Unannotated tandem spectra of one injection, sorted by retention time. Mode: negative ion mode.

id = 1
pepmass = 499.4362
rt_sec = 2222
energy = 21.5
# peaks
61.987 ... 28
95.896 ... 18
112.984 ... 124
184.975 ... 22
187.097 ... 24
267.763 ... 24
363.755 ... 22
407.391 ... 52
499.435 ... 1000

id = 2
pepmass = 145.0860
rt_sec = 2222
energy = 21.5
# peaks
59.012 ... 36
83.049 ... 439
99.080 ... 187
99.924 ... 45
100.932 ... 362
101.059 ... 407
102.034 ... 79
115.919 ... 1000
116.919 ... 107
116.927 ... 50
145.086 ... 334

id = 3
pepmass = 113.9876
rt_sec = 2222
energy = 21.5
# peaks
57.033 ... 34
59.049 ... 42
68.994 ... 1000
69.998 ... 837
113.988 ... 171

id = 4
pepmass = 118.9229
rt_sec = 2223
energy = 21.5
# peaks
100.924 ... 34
118.923 ... 1000

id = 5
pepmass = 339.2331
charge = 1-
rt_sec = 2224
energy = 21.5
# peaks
163.111 ... 39
339.233 ... 1000

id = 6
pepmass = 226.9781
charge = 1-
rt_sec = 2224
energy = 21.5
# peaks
68.994 ... 78
112.984 ... 1000

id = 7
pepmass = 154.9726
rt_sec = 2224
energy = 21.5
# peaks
58.990 ... 99
60.986 ... 289
68.994 ... 193
101.037 ... 22
111.044 ... 21
112.984 ... 1000

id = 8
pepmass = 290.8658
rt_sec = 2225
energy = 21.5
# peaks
112.984 ... 24
164.888 ... 100
258.876 ... 1000
258.906 ... 22

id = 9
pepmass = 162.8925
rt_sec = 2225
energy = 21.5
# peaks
70.911 ... 57
91.021 ... 21
118.991 ... 42
119.049 ... 38
162.893 ... 1000

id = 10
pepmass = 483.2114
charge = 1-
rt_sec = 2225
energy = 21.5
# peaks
59.013 ... 192
60.996 ... 169
70.924 ... 761
87.964 ... 205
98.091 ... 195
112.984 ... 1000
115.920 ... 282
158.974 ... 748
158.985 ... 177
193.849 ... 156
333.654 ... 189
390.395 ... 188
412.728 ... 173
467.394 ... 240

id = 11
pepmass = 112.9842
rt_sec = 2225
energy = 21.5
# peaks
59.049 ... 20
68.929 ... 57
68.994 ... 1000
112.984 ... 81

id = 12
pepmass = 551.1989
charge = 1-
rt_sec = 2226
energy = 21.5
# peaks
68.994 ... 112
112.984 ... 1000

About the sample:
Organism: Solanum lycopersicum
Instrument: Thermo Q Exactive Plus Orbitrap
Material: roots
Method: C30 reversed phase, negative mode
Extract: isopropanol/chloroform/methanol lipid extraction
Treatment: hypoxia (48 h waterlogging)
Strain: Moneymaker
Data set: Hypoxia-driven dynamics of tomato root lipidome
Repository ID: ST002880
